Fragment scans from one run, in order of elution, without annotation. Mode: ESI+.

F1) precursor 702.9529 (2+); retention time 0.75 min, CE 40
-----
99.044 = 7
102.092 = 6
110.097 = 4
115.039 = 4
123.117 = 19
140.143 = 10
145.049 = 14
159.065 = 7
166.159 = 5
202.107 = 26
216.122 = 14
284.185 = 4
285.181 = 8
298.201 = 6
341.243 = 5
495.339 = 6
574.369 = 4
595.895 = 5
636.933 = 8
702.953 = 100
1107.688 = 6
1108.694 = 3
-----

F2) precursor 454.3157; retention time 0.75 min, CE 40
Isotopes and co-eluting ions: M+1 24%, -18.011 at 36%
-----
57.034 = 22
63.995 = 23
88.112 = 84
102.103 = 25
102.128 = 29
169.086 = 35
173.894 = 25
233.045 = 24
238.998 = 22
454.315 = 100
-----

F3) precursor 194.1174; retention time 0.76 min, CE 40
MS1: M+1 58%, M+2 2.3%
-----
57.927 = 3
58.066 = 28
68.916 = 6
68.919 = 4
70.989 = 3
107.014 = 3
107.050 = 15
130.016 = 6
134.096 = 4
134.848 = 3
135.044 = 85
148.112 = 7
149.059 = 4
176.106 = 3
194.117 = 100
-----

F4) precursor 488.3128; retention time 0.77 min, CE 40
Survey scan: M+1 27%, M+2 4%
-----
60.082 = 6
85.102 = 5
102.128 = 100
-----

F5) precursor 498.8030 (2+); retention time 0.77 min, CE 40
-----
81.070 = 40
84.081 = 53
95.086 = 7
99.045 = 28
102.092 = 23
115.039 = 20
123.117 = 48
143.094 = 4
145.049 = 21
159.065 = 39
184.133 = 8
202.107 = 47
216.123 = 77
284.184 = 8
284.682 = 9
285.181 = 9
291.193 = 4
298.201 = 5
391.742 = 52
392.244 = 12
498.803 = 100
699.407 = 16
-----

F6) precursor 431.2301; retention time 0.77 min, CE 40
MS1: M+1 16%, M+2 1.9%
-----
55.055 = 37
58.066 = 43
81.070 = 35
84.081 = 86
88.113 = 100
102.092 = 71
112.064 = 35
123.117 = 51
131.878 = 33
175.015 = 56
202.107 = 78
270.905 = 35
291.125 = 38
431.228 = 41
-----

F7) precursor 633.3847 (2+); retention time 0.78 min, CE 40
-----
95.086 = 4
99.045 = 13
102.092 = 11
115.039 = 5
123.117 = 25
145.049 = 22
159.065 = 12
166.159 = 4
184.133 = 3
202.107 = 44
203.110 = 3
216.123 = 22
228.123 = 3
284.185 = 9
285.180 = 7
324.216 = 3
432.781 = 7
485.286 = 5
526.324 = 7
533.334 = 8
633.385 = 100
982.577 = 3
-----

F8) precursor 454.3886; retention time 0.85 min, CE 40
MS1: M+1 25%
-----
57.071 = 10
58.066 = 4
62.061 = 10
81.071 = 12
84.081 = 14
85.065 = 12
88.113 = 10
89.060 = 4
95.086 = 5
102.091 = 29
109.102 = 5
123.117 = 7
199.169 = 16
202.108 = 5
297.242 = 26
314.268 = 6
354.300 = 35
434.301 = 5
454.387 = 100
-----

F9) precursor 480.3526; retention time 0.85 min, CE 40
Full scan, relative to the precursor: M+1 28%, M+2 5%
-----
60.082 = 51
62.064 = 41
84.081 = 54
88.112 = 100
102.128 = 55
112.977 = 49
192.862 = 44
-----

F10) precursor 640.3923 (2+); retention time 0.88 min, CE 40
-----
95.086 = 3
99.044 = 15
102.092 = 12
115.039 = 9
123.117 = 25
145.049 = 12
159.065 = 21
166.159 = 3
202.107 = 27
216.123 = 42
242.139 = 3
284.185 = 5
285.180 = 8
298.200 = 7
324.215 = 3
391.742 = 6
432.783 = 6
533.331 = 17
533.830 = 4
640.392 = 100
699.406 = 2
982.576 = 9
-----

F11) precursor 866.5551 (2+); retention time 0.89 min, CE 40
-----
123.117 = 23
128.107 = 3
145.049 = 21
159.065 = 12
166.158 = 8
184.169 = 16
202.107 = 43
216.123 = 31
228.122 = 6
245.148 = 4
284.184 = 8
285.180 = 19
298.200 = 5
324.215 = 6
367.261 = 4
485.285 = 5
658.948 = 4
715.962 = 5
716.466 = 4
759.998 = 6
866.549 = 100
1435.910 = 4
-----

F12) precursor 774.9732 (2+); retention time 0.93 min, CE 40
-----
123.117 = 12
134.870 = 6
145.049 = 19
202.107 = 36
216.122 = 16
285.179 = 15
333.516 = 7
347.172 = 7
567.363 = 12
774.974 = 100
925.721 = 8
-----

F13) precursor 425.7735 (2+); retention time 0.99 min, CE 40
-----
67.055 = 4
81.070 = 20
84.081 = 28
85.029 = 4
95.086 = 4
99.044 = 3
102.092 = 5
123.117 = 24
143.094 = 8
145.049 = 12
156.102 = 3
184.133 = 12
202.107 = 29
227.140 = 3
245.149 = 4
284.186 = 4
284.683 = 12
285.181 = 7
324.215 = 3
384.735 = 16
385.236 = 4
425.774 = 100
-----

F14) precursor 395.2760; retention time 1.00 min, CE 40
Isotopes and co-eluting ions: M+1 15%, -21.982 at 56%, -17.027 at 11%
-----
85.029 = 3
88.112 = 3
198.962 = 3
202.107 = 3
395.276 = 100
-----

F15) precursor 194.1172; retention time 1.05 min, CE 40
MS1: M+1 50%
-----
55.983 = 2
58.066 = 25
90.074 = 2
107.049 = 14
114.015 = 2
135.044 = 78
148.111 = 3
149.060 = 2
176.107 = 3
188.153 = 2
194.117 = 100
-----

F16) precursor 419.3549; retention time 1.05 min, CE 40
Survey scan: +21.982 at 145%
-----
57.071 = 78
71.086 = 63
79.995 = 32
85.102 = 37
97.916 = 32
149.023 = 100
190.949 = 43
278.730 = 36
394.362 = 39
-----

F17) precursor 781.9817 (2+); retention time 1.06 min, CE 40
-----
115.038 = 12
123.117 = 38
145.049 = 24
159.065 = 31
166.158 = 11
184.072 = 9
202.107 = 48
216.123 = 67
217.125 = 8
242.137 = 5
284.183 = 6
285.180 = 17
298.200 = 14
391.742 = 6
533.328 = 9
533.829 = 8
574.368 = 8
674.925 = 12
675.420 = 16
781.979 = 100
1265.764 = 12
1266.752 = 9
-----

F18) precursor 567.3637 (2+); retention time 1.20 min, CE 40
-----
81.070 = 18
84.081 = 33
95.086 = 3
99.044 = 3
102.092 = 5
110.096 = 2
123.117 = 20
145.049 = 16
166.159 = 3
184.133 = 3
202.107 = 36
227.139 = 2
228.123 = 3
245.149 = 3
284.185 = 5
284.683 = 5
285.180 = 9
325.723 = 3
485.284 = 5
526.324 = 16
526.826 = 5
567.363 = 100
-----

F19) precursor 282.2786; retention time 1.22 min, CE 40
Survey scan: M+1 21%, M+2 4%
-----
55.055 = 11
56.050 = 12
57.070 = 7
67.055 = 9
69.071 = 11
87.044 = 11
124.031 = 8
252.270 = 10
264.268 = 9
282.278 = 100
-----

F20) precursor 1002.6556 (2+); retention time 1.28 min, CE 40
-----
182.990 = 12
184.073 = 100
198.089 = 12
262.956 = 15
288.971 = 7
318.981 = 6
322.029 = 6
348.044 = 6
386.061 = 6
478.327 = 14
496.339 = 23
510.354 = 11
518.318 = 6
754.989 = 11
755.493 = 17
1002.654 = 58
1405.870 = 11
1406.879 = 12
1509.972 = 9
1901.212 = 19
1902.204 = 42
1903.188 = 14
-----

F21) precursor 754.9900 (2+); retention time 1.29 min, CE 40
-----
104.107 = 100
125.000 = 7
145.039 = 4
183.836 = 4
184.073 = 26
225.785 = 4
262.956 = 4
468.307 = 4
478.328 = 4
496.337 = 7
507.323 = 5
511.900 = 4
520.869 = 4
715.313 = 4
754.993 = 8
759.843 = 4
795.710 = 4
910.533 = 6
985.121 = 4
1322.193 = 5
1394.000 = 5
1405.886 = 6
-----

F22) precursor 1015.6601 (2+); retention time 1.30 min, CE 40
-----
150.123 = 16
150.626 = 17
183.967 = 20
184.073 = 100
334.264 = 19
368.045 = 22
459.252 = 31
460.250 = 36
461.256 = 24
504.595 = 20
518.321 = 62
519.322 = 96
520.326 = 40
876.606 = 21
1698.351 = 27
-----

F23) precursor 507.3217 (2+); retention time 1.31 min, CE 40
-----
86.097 = 29
88.113 = 15
104.107 = 100
478.325 = 21
547.839 = 14
-----

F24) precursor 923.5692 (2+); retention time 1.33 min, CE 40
-----
133.627 = 5
145.049 = 12
159.064 = 13
159.329 = 4
166.158 = 6
168.352 = 4
202.107 = 28
216.123 = 27
239.767 = 4
284.183 = 4
285.180 = 9
297.752 = 4
298.201 = 5
674.924 = 10
816.508 = 5
923.564 = 100
1465.053 = 4
1833.124 = 6
-----

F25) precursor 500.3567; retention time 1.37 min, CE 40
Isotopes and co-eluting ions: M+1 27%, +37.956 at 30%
-----
58.538 = 14
64.566 = 19
67.459 = 15
68.559 = 63
87.044 = 18
88.112 = 41
94.440 = 19
102.128 = 100
157.708 = 14
226.456 = 16
-----

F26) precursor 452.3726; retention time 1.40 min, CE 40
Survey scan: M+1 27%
-----
55.055 = 5
57.034 = 3
60.082 = 14
67.055 = 3
69.071 = 7
81.071 = 4
83.086 = 4
85.029 = 100
95.086 = 3
97.102 = 2
144.102 = 3
452.372 = 70
-----

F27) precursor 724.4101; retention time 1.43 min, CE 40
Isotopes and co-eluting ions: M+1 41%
-----
88.113 = 100
-----

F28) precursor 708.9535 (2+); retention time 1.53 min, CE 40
-----
99.044 = 4
102.092 = 5
123.117 = 18
145.049 = 18
184.132 = 2
202.107 = 34
228.706 = 2
247.146 = 2
263.843 = 2
284.186 = 5
285.180 = 9
324.216 = 3
349.931 = 2
440.058 = 2
485.284 = 4
567.363 = 4
645.342 = 2
667.915 = 18
668.413 = 7
708.953 = 100
768.458 = 2
806.444 = 2
-----

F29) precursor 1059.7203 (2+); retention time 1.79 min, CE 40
-----
184.073 = 43
198.089 = 5
262.955 = 7
288.971 = 3
322.027 = 3
506.362 = 5
507.360 = 5
508.320 = 3
524.370 = 11
525.373 = 6
538.385 = 3
797.537 = 6
798.034 = 3
1059.715 = 100
1070.699 = 4
1490.950 = 6
1491.956 = 4
1594.055 = 4
1595.052 = 4
2014.327 = 10
2015.315 = 18
2016.317 = 4
-----

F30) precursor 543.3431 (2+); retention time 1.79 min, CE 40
-----
86.097 = 19
89.060 = 3
104.107 = 100
105.110 = 3
125.000 = 3
145.656 = 2
180.957 = 5
184.074 = 6
192.987 = 2
198.968 = 7
298.554 = 3
341.306 = 3
413.222 = 3
493.596 = 3
506.358 = 4
513.805 = 5
514.308 = 3
543.342 = 47
691.601 = 3
713.710 = 3
982.562 = 4
1053.439 = 3
-----

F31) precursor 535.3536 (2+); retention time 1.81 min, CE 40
-----
74.317 = 6
86.097 = 27
93.358 = 7
104.107 = 100
114.972 = 7
130.900 = 6
203.577 = 7
216.191 = 8
283.798 = 6
286.708 = 7
324.534 = 7
339.976 = 7
506.355 = 11
526.350 = 10
535.354 = 27
757.879 = 7
-----

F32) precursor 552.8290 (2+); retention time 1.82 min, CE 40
-----
83.594 = 8
86.097 = 57
98.985 = 8
104.107 = 100
125.000 = 21
184.073 = 83
185.077 = 11
189.328 = 7
191.339 = 6
217.938 = 11
240.099 = 9
251.174 = 7
259.001 = 7
386.397 = 7
454.427 = 7
506.362 = 34
524.372 = 31
525.264 = 9
552.830 = 14
580.286 = 10
581.288 = 29
898.941 = 8
-----

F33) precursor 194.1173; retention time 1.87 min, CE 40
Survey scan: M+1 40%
-----
58.066 = 22
66.053 = 2
107.050 = 15
133.066 = 2
135.044 = 75
148.112 = 3
149.060 = 3
152.070 = 4
176.106 = 4
194.117 = 100
-----

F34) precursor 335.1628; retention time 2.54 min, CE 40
-----
68.961 = 88
88.113 = 51
89.061 = 47
97.901 = 37
102.128 = 100
129.917 = 39
164.842 = 42
171.951 = 45
195.122 = 48
230.886 = 44
-----

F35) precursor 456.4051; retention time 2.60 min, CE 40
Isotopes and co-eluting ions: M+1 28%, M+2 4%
-----
57.034 = 2
57.071 = 4
60.082 = 9
85.029 = 100
88.113 = 2
397.328 = 5
456.402 = 66
-----

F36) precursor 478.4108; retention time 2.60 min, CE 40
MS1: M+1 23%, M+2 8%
-----
56.485 = 21
60.082 = 20
68.596 = 57
80.486 = 18
88.113 = 100
96.580 = 42
102.128 = 31
103.472 = 22
127.456 = 20
283.639 = 20
-----

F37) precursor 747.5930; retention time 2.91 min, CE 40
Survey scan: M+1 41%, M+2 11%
-----
101.041 = 2
184.073 = 2
368.883 = 2
407.295 = 2
535.303 = 2
747.591 = 100
-----

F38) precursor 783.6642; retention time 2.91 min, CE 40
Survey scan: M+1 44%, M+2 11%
-----
59.061 = 100
184.073 = 3
-----

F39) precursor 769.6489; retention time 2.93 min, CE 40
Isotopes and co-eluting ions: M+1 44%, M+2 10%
-----
260.952 = 86
384.000 = 100
445.852 = 87
455.089 = 84
-----

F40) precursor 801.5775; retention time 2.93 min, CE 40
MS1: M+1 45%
-----
56.966 = 17
68.939 = 2
71.953 = 5
72.960 = 2
131.001 = 3
149.012 = 4
323.224 = 50
341.236 = 100
359.246 = 24
364.252 = 5
382.259 = 3
383.283 = 4
397.262 = 11
415.272 = 9
443.266 = 53
663.524 = 7
681.533 = 4
-----

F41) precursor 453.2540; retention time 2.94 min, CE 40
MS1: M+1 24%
-----
55.935 = 100
71.930 = 27
72.938 = 61
90.948 = 51
102.979 = 21
113.977 = 34
133.966 = 29
138.906 = 20
155.987 = 28
186.948 = 23
190.215 = 22
210.183 = 33
357.211 = 26
383.106 = 21
448.739 = 20
-----

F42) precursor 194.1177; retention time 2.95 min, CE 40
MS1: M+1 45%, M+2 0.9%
-----
54.949 = 2
58.066 = 21
107.049 = 20
133.038 = 2
133.065 = 4
135.044 = 96
148.111 = 3
149.059 = 2
176.107 = 3
194.117 = 100
-----

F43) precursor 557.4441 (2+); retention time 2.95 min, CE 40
-----
81.070 = 3
85.102 = 2
95.086 = 4
112.028 = 17
131.002 = 12
149.012 = 13
223.048 = 8
245.158 = 5
323.225 = 10
341.236 = 25
342.240 = 2
359.247 = 6
378.288 = 100
378.789 = 15
415.272 = 5
-----

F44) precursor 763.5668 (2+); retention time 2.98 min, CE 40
-----
188.588 = 9
453.637 = 10
541.532 = 10
633.497 = 30
763.565 = 100
915.726 = 12
1441.352 = 12
-----

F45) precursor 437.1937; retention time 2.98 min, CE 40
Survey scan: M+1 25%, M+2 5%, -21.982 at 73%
-----
89.061 = 10
149.023 = 11
165.999 = 8
340.003 = 10
437.191 = 100
-----

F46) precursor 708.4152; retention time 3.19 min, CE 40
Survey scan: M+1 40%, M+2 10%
-----
88.113 = 100
-----

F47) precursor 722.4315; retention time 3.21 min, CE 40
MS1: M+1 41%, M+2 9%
-----
60.082 = 8
85.102 = 4
102.128 = 100
-----

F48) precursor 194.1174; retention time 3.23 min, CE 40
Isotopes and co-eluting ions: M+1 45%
-----
58.066 = 20
105.070 = 3
107.050 = 19
133.064 = 4
134.096 = 4
135.044 = 84
148.112 = 6
149.059 = 5
176.107 = 4
194.117 = 100
-----

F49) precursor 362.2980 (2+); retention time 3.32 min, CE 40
-----
57.071 = 6
58.066 = 7
62.061 = 10
67.055 = 4
81.070 = 25
84.081 = 15
91.055 = 4
95.086 = 7
102.092 = 100
103.095 = 3
119.085 = 4
120.089 = 5
123.117 = 32
128.107 = 5
234.177 = 3
283.262 = 33
302.196 = 12
340.320 = 24
341.323 = 3
362.297 = 95
441.329 = 4
540.422 = 7
-----

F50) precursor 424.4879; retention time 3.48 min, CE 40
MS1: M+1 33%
-----
57.071 = 5
71.086 = 4
86.900 = 2
88.112 = 7
89.060 = 6
133.086 = 4
149.132 = 2
170.913 = 2
185.062 = 2
228.268 = 4
239.149 = 7
256.303 = 3
356.720 = 3
424.486 = 100
-----

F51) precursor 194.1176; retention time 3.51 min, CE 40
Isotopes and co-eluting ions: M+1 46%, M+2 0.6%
-----
58.066 = 21
107.049 = 13
134.097 = 4
135.044 = 80
148.112 = 4
149.059 = 4
152.070 = 5
152.106 = 3
176.107 = 6
194.117 = 100
-----

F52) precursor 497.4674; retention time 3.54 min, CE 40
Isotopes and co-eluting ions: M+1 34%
-----
88.113 = 100
-----

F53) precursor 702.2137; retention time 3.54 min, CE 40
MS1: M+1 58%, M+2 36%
-----
73.047 = 70
91.058 = 100
149.045 = 11
167.055 = 21
223.063 = 26
225.042 = 70
227.022 = 12
266.999 = 10
268.978 = 15
281.050 = 13
283.029 = 18
285.009 = 57
297.081 = 9
299.060 = 48
355.069 = 72
359.028 = 31
371.101 = 34
429.087 = 38
445.117 = 10
459.168 = 6
507.504 = 6
676.229 = 6
-----

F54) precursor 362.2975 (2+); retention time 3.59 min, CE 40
-----
57.071 = 17
58.066 = 21
67.055 = 8
81.070 = 22
84.081 = 15
85.065 = 13
91.055 = 6
102.092 = 29
119.086 = 8
120.089 = 7
123.117 = 22
140.143 = 9
145.049 = 19
202.107 = 32
283.262 = 45
302.196 = 7
312.253 = 51
312.753 = 11
334.267 = 6
340.321 = 27
362.297 = 100
583.466 = 8
-----

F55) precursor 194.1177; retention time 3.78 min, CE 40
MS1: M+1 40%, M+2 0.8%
-----
58.066 = 21
107.049 = 16
114.934 = 3
117.145 = 3
124.075 = 3
133.065 = 5
134.096 = 5
135.044 = 80
148.112 = 6
149.060 = 5
176.107 = 6
194.117 = 100
-----

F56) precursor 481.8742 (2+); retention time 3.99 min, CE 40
-----
67.055 = 3
68.539 = 4
79.055 = 2
81.070 = 22
84.081 = 18
95.086 = 3
102.092 = 22
123.117 = 21
140.143 = 13
145.049 = 11
171.125 = 2
202.107 = 20
258.169 = 4
283.175 = 2
283.263 = 24
284.267 = 3
340.320 = 26
341.243 = 3
341.324 = 3
353.752 = 3
481.873 = 100
541.346 = 10
-----

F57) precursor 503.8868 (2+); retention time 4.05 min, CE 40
-----
79.054 = 2
81.070 = 23
84.081 = 27
88.113 = 9
89.060 = 2
95.086 = 4
102.092 = 100
102.128 = 4
117.837 = 2
123.117 = 21
128.107 = 5
145.049 = 9
202.107 = 17
283.262 = 26
340.321 = 25
341.327 = 3
503.885 = 78
585.373 = 7
810.481 = 2
823.598 = 6
824.591 = 2
-----

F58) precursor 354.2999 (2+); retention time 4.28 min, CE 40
-----
55.055 = 3
57.071 = 9
58.066 = 69
59.050 = 14
62.061 = 4
67.055 = 3
71.086 = 6
81.070 = 24
84.081 = 14
87.044 = 6
88.113 = 4
95.086 = 7
102.092 = 17
103.076 = 41
123.117 = 31
140.143 = 10
258.169 = 25
311.293 = 33
354.300 = 100
368.351 = 19
380.276 = 3
397.303 = 6
-----

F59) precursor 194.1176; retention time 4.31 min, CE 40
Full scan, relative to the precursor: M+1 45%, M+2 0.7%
-----
58.066 = 20
107.050 = 13
119.889 = 3
124.076 = 3
133.065 = 6
134.096 = 3
135.044 = 75
148.112 = 6
152.071 = 4
176.107 = 4
194.117 = 100
-----

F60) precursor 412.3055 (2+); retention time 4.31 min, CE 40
-----
58.066 = 8
68.669 = 11
81.071 = 27
84.081 = 17
88.113 = 10
95.086 = 8
96.587 = 4
99.044 = 11
100.789 = 5
101.024 = 5
102.092 = 27
102.128 = 6
123.117 = 38
145.049 = 28
162.076 = 6
202.107 = 54
283.262 = 34
340.321 = 33
352.045 = 5
402.210 = 8
412.305 = 100
540.424 = 14
-----

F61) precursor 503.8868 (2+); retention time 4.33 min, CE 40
-----
81.070 = 21
84.081 = 28
85.065 = 4
95.086 = 4
99.044 = 3
102.092 = 28
123.117 = 21
128.107 = 2
145.049 = 12
184.169 = 8
202.107 = 25
227.139 = 2
283.262 = 28
284.185 = 6
285.180 = 4
340.320 = 24
341.324 = 2
353.292 = 3
453.841 = 9
454.344 = 3
503.885 = 100
585.374 = 7
-----

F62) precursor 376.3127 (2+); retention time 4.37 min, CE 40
-----
57.071 = 6
58.066 = 6
60.081 = 5
62.061 = 10
67.055 = 5
81.070 = 26
84.081 = 14
88.113 = 6
95.086 = 8
102.092 = 97
123.117 = 29
128.107 = 6
184.168 = 3
234.178 = 3
302.196 = 15
311.293 = 25
368.352 = 21
369.355 = 3
376.312 = 100
441.329 = 4
492.651 = 3
568.457 = 4
-----

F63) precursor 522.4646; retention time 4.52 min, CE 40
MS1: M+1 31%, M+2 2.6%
-----
88.113 = 100
98.984 = 3
-----

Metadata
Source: Mus musculus
Acquired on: Thermo Q Exactive Plus Orbitrap
Method: positive ion mode, reversed phase C18
Time: 2 weeks post-surgery
Genotype: Fgf21 floxed control (wild type)
Material: heart
Treatment: sham surgery (control)
This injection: surgery: Sham
Project: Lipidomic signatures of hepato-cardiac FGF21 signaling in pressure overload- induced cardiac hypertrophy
